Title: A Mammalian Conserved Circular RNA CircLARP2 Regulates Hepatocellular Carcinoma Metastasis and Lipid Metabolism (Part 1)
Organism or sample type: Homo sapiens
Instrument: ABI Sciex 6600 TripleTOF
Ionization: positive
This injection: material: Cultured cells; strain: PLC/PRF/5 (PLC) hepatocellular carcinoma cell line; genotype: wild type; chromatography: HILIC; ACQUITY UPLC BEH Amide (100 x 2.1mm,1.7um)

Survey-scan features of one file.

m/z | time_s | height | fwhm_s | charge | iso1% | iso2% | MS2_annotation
1019.8960 | 1108 | 2.6e7 | 6 | 1 | 70 | 23 |
603.5336 | 1109 | 3.5e7 | 7 | 1 | 46 | - | C39H71O4+
988.9242 | 1110 | 4.4e8 | 6 | 1 | 71 | 33 | TG 60:2, C63H118O6 [M+NH4]+
689.6429 | 1110 | 8.6e7 | 6 | 1 | 51 | 14 |
993.8806 | 1110 | 5.1e7 | 7 | 1 | 66 | 24 |
962.9087 | 1111 | 3.1e8 | 5 | 1 | 68 | 27 | TG 58:1, C61H116O6 [M+NH4]+
936.8935 | 1111 | 5.3e7 | 4 | 1 | 66 | 23 |
663.6277 | 1111 | 3.8e7 | 5 | 1 | 40 | 11 |
967.8650 | 1111 | 3.4e7 | 5 | 1 | 69 | 25 | C61H116NaO6+
1002.9406 | 1115 | 4.5e7 | 6 | 1 | 68 | 35 | TG 61:2, C64H120O6 [M+NH4]+
976.9238 | 1116 | 3.3e7 | 5 | 1 | 73 | 26 |
946.9147 | 1116 | 2.2e7 | 6 | 1 | 70 | - | C61H120NO5+
647.6325 | 1117 | 4.7e7 | 5 | 1 | 50 | 13 |
920.8989 | 1117 | 3.2e7 | 5 | 1 | 66 | 24 | C59H114O5 [M+NH4]+
783.6974 | 1117 | 2.7e7 | 5 | 1 | 57 | 15 |
757.6818 | 1118 | 5.6e7 | 6 | 1 | 56 | 17 |
1042.9720 | 1118 | 4.9e7 | 6 | 1 | 73 | - | C67H128NO6+
778.7422 | 1118 | 2.8e7 | 5 | 1 | 61 | - |
621.6170 | 1118 | 2.5e7 | 5 | 1 | 50 | 13 |
1281.0506 | 1118 | 2.3e7 | 5 | 1 | 102 | 50 |
369.3508 | 1118 | 9.5e8 | 5 | 1 | 30 | 5 | C27H45+
752.7264 | 1118 | 8.4e7 | 6 | 1 | 54 | 17 | CE 24:1, C51H90O2 [M+NH4]+
1487.4204 | 1118 | 8.0e7 | 5 | 1 | 109 | 62 |
1104.0442 | 1118 | 2.4e7 | 6 | 1 | 78 | 35 |
649.5906 | 1119 | 2.4e7 | 6 | 1 | 50 | - |
1044.9832 | 1120 | 2.6e7 | 7 | 1 | 57 | 24 |
1016.9560 | 1120 | 1.8e8 | 6 | 1 | 77 | 32 |
990.9402 | 1120 | 1.3e8 | 5 | 1 | 70 | 28 | TG 60:1, C63H120O6 [M+NH4]+
717.6742 | 1120 | 2.9e7 | 6 | 1 | 54 | 15 |
964.9247 | 1121 | 3.0e7 | 5 | 1 | 67 | 24 | TG 58:0, C61H118O6 [M+NH4]+
675.6639 | 1127 | 2.3e7 | 6 | 1 | 51 | 14 |
1044.9876 | 1130 | 3.2e7 | 6 | 1 | 79 | 37 | C67H130NO6+
780.7576 | 1131 | 3.2e7 | 5 | 1 | 63 | 19 |
785.7130 | 1131 | 3.2e7 | 6 | 1 | 59 | 17 |
1018.9717 | 1131 | 3.1e7 | 6 | 1 | 73 | 28 | TG 62:1, C65H124O6 [M+NH4]+
1543.4831 | 1131 | 2.8e7 | 4 | 1 | 120 | 71 |
369.3507 | 1132 | 3.5e8 | 7 | 1 | 30 | 4 | C27H45+
369.3511 | 1146 | 7.9e7 | 5 | 1 | 30 | 4 | C27H45+
